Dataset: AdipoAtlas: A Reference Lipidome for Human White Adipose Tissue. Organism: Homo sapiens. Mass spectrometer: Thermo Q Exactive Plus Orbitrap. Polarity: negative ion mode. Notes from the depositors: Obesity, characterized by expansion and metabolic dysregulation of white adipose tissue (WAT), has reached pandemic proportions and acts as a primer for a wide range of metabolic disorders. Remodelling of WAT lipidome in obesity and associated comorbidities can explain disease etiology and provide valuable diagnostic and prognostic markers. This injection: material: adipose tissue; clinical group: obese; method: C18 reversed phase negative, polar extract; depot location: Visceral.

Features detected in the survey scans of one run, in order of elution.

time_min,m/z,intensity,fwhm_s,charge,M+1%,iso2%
17.22,592.531,1.1e5,11,1,41,-
17.22,226.966,1.0e5,6,-,-,-
17.22,946.539,8.5e4,12,-,-,-
17.22,788.544,7.3e4,11,1,49,-
17.22,813.574,6.8e4,11,1,17,-
17.22,964.550,6.5e4,30,1,67,26
17.22,904.568,5.8e4,12,-,-,-
17.22,1001.566,4.2e4,20,-,-,-
17.23,206.972,2.5e5,21,-,-,-
17.24,858.546,4.0e4,15,-,-,-
17.26,108.935,1.4e5,51,-,-,-
17.26,157.012,7.9e4,36,-,-,-
17.27,139.007,1.9e5,12,-,-,-
17.27,784.550,8.1e4,16,-,-,-
17.27,947.543,4.9e4,11,-,-,-
17.29,709.551,1.5e5,12,1,44,12
17.29,840.575,1.4e5,14,1,45,-
17.29,226.966,1.2e5,7,-,-,-
17.29,765.526,6.4e4,12,-,-,-
17.29,653.480,5.9e4,16,1,41,-
17.29,768.555,5.9e4,14,-,-,-
17.30,100.905,1.5e5,27,-,-,-
17.34,838.561,1.8e5,10,-,-,-
17.37,160.976,5.1e4,4,-,-,-
17.38,839.564,8.8e4,10,-,-,-
17.38,816.555,4.3e4,10,1,53,-
17.39,672.497,2.6e5,11,1,40,-
17.39,858.487,1.9e5,12,1,49,18
17.39,690.508,8.6e4,10,1,36,-
17.39,138.860,8.0e4,53,-,-,-
17.39,852.470,6.4e4,10,1,50,-
17.39,134.865,8.8e5,25,-,-,-
17.39,790.500,7.5e5,12,1,47,12
17.39,816.516,3.2e5,12,1,46,13
17.39,751.537,8.3e4,7,1,19,-
17.39,926.475,6.5e4,14,1,53,-
17.39,1446.032,4.2e4,6,1,69,-
17.39,780.472,4.1e4,13,-,-,-
17.40,736.550,4.0e4,13,1,72,-
17.42,838.596,6.0e5,15,1,53,17
17.42,750.534,3.8e5,11,-,-,-
17.42,115.920,1.9e5,31,-,-,-
17.43,1260.023,9.8e4,7,1,82,37
17.43,226.966,8.5e4,7,-,-,-
17.45,139.007,2.1e5,38,-,-,-
17.45,582.533,4.6e4,4,1,43,-
17.46,160.976,4.6e4,4,-,-,-
17.46,134.866,5.2e5,30,-,-,-
17.46,100.933,1.4e5,18,-,-,-
17.46,775.548,9.4e4,16,-,-,-
17.46,884.503,7.2e4,16,-,-,-
17.46,582.484,5.5e4,5,-,-,-
17.46,752.523,4.3e4,8,-,-,-
17.49,158.975,2.3e5,27,-,-,-
17.49,880.568,1.8e5,12,1,52,-
17.49,536.503,1.4e5,10,1,47,9
17.49,774.544,1.2e5,16,-,-,-
17.49,626.536,1.0e5,11,1,49,-
17.49,906.584,6.5e4,16,1,44,-
17.49,614.536,4.6e4,10,-,-,-
17.49,990.527,4.2e4,13,-,-,-
17.50,572.481,1.0e6,11,1,37,31
17.50,854.552,4.0e5,13,1,51,13
17.50,599.500,2.7e5,11,1,42,10
17.50,816.576,2.6e5,15,-,-,-
17.50,650.497,2.6e5,10,1,42,8
17.50,608.506,1.5e5,10,-,-,-
17.50,922.540,1.4e5,12,-,-,-
17.50,762.566,1.1e5,13,1,48,-
17.50,696.487,5.7e4,10,1,48,-
17.50,948.555,5.4e4,13,1,51,-
17.50,263.877,4.6e4,38,-,-,-
17.52,226.966,1.1e5,4,-,-,-
17.52,607.510,4.1e4,7,-,-,-
17.53,206.972,2.1e5,14,-,-,-
17.53,817.579,1.2e5,16,-,-,-
17.53,609.510,5.5e4,10,-,-,-
17.53,815.564,4.6e4,8,-,-,-
17.54,160.976,5.0e4,5,-,-,-
17.54,582.491,4.0e4,4,-,-,-
17.56,854.591,4.3e5,15,1,48,17
17.56,814.560,8.6e4,10,-,-,-
17.56,923.543,7.0e4,13,-,-,-
17.56,822.565,6.7e4,12,-,-,-
17.56,922.578,6.2e4,11,1,47,-
17.56,362.941,4.1e4,15,-,-,-
17.57,178.978,1.6e5,27,-,-,-
17.57,180.973,1.5e5,49,-,-,-
17.57,226.966,1.3e5,9,-,-,-
17.57,160.976,6.3e4,3,-,-,-
17.57,102.957,5.9e4,13,-,-,-
17.58,242.943,2.7e5,31,-,-,-
17.58,294.953,5.5e4,13,-,-,-
17.58,818.583,4.0e4,11,-,-,-
17.58,248.960,3.0e5,16,-,-,-
17.58,384.935,8.3e4,11,-,-,-
17.58,446.905,5.0e4,13,-,-,-
17.60,129.976,4.5e4,16,-,-,-
17.62,100.933,1.1e5,8,-,-,-
17.62,186.929,4.7e4,13,-,-,-
17.62,1207.767,4.1e4,9,-,-,-
17.63,724.529,9.0e5,10,1,43,12
17.63,766.500,3.2e5,8,1,45,10
17.63,316.948,2.1e5,13,-,-,-
17.63,310.931,1.4e5,13,-,-,-
17.63,378.918,1.1e5,12,-,-,-
17.63,834.488,9.8e4,9,1,52,14
17.63,824.581,6.2e4,11,1,55,-
17.63,160.976,5.9e4,3,-,-,-
17.63,778.539,5.8e4,9,1,58,-
17.63,164.927,4.4e4,14,-,-,-
17.63,728.523,4.3e4,10,1,52,-
17.64,602.492,1.1e6,7,1,43,30
17.64,629.511,2.3e5,6,1,45,9
17.64,792.516,1.1e5,8,1,57,12
17.64,726.498,7.0e4,5,1,48,-
17.64,902.475,4.8e4,7,-,-,-
17.64,452.922,4.6e4,11,-,-,-
17.65,680.508,3.0e5,8,-,-,-
17.65,239.059,7.1e4,10,-,-,-
17.65,158.978,3.9e5,56,-,-,-
17.65,146.961,1.0e5,25,-,-,-
17.65,160.976,5.7e4,6,-,-,-
17.66,766.538,1.1e5,11,1,45,-
17.66,638.517,7.8e4,6,1,44,-
17.66,750.544,5.3e4,8,-,-,-
17.66,882.584,5.1e4,7,1,51,-
17.67,608.526,7.3e5,9,1,35,9
17.67,788.581,7.1e5,11,1,53,13
17.67,878.591,4.9e5,9,1,51,-
17.67,814.597,4.8e5,9,1,45,11
17.67,792.555,3.5e5,11,1,52,-
17.67,681.511,1.5e5,7,1,22,-
17.67,656.547,1.1e5,7,1,40,-
17.67,856.568,6.7e4,7,1,76,-
17.67,1266.034,6.1e4,7,1,74,-
17.67,946.578,5.9e4,6,1,61,-
17.67,598.497,4.8e4,7,-,-,-
17.70,843.583,1.4e5,11,-,-,-
17.71,115.920,9.7e4,6,-,-,-
17.71,914.535,4.6e4,13,1,65,-
17.71,100.905,1.1e5,4,-,-,-
17.72,844.587,5.9e4,12,-,-,-
17.73,778.605,4.1e4,3,-,-,-
17.77,132.868,7.4e5,3,-,-,-
17.77,736.529,2.1e5,13,1,41,13
17.77,121.029,9.0e4,54,-,-,-
17.78,112.985,1.0e6,6,-,-,-
17.78,100.905,1.3e5,6,-,-,-
17.78,805.618,4.0e4,6,-,-,-
17.83,846.547,2.5e5,20,1,50,-
17.83,790.539,1.2e5,12,1,57,-
17.83,794.547,9.6e4,20,-,-,-
17.83,115.920,8.0e4,9,-,-,-
17.83,715.574,6.4e4,13,-,-,-
17.83,805.616,4.3e4,4,-,-,-
17.84,206.972,1.9e5,4,-,-,-
17.84,581.526,1.7e5,9,-,-,-
17.84,808.587,7.3e4,13,1,19,-
17.84,827.628,4.9e4,23,-,-,-
17.84,800.581,4.8e4,9,-,-,-
17.86,804.607,6.9e4,11,-,-,-
17.87,872.563,8.8e5,22,1,48,14
17.87,807.585,4.7e5,15,-,-,-
17.87,100.905,1.3e5,8,-,-,-
17.87,804.615,1.2e5,13,1,54,-
17.87,772.549,1.1e5,11,1,43,-
17.87,100.904,9.0e4,7,-,-,-
17.87,718.538,6.8e4,9,-,-,-
17.87,582.529,6.2e4,9,1,28,-
17.87,201.146,5.0e4,14,-,-,-
17.88,596.526,7.8e4,10,-,-,-
17.90,934.534,6.4e4,21,-,-,-
17.90,795.550,5.6e4,20,-,-,-
17.90,112.985,1.2e6,7,-,-,-
17.90,823.569,1.3e5,12,-,-,-
17.90,146.961,8.1e4,5,-,-,-
17.93,822.565,2.5e5,12,-,-,-
17.93,802.616,1.8e5,15,-,-,-
17.94,768.555,9.8e4,13,-,-,-
17.96,115.920,9.2e4,2,-,-,-
17.96,726.534,5.7e4,15,-,-,-
17.97,801.612,4.0e5,15,-,-,-
17.97,744.555,2.2e5,17,-,-,-
17.97,857.600,1.0e5,10,-,-,-
17.97,769.558,4.8e4,13,-,-,-
17.99,132.868,9.7e5,11,-,-,-
17.99,121.029,8.8e4,13,-,-,-
17.99,690.507,6.2e4,13,1,50,-
18.00,584.526,5.9e5,10,1,42,10
18.00,206.972,1.9e5,4,-,-,-
18.00,923.582,1.5e5,13,1,31,-
18.00,940.550,1.3e5,28,-,-,-
18.00,745.558,1.2e5,17,-,-,-
18.00,100.905,1.2e5,5,-,-,-
18.00,100.904,9.4e4,2,-,-,-
18.00,881.610,8.4e4,25,1,29,-
18.00,712.528,7.3e4,11,1,40,-
18.00,803.619,5.1e4,13,-,-,-
18.01,742.539,6.0e5,11,1,46,-
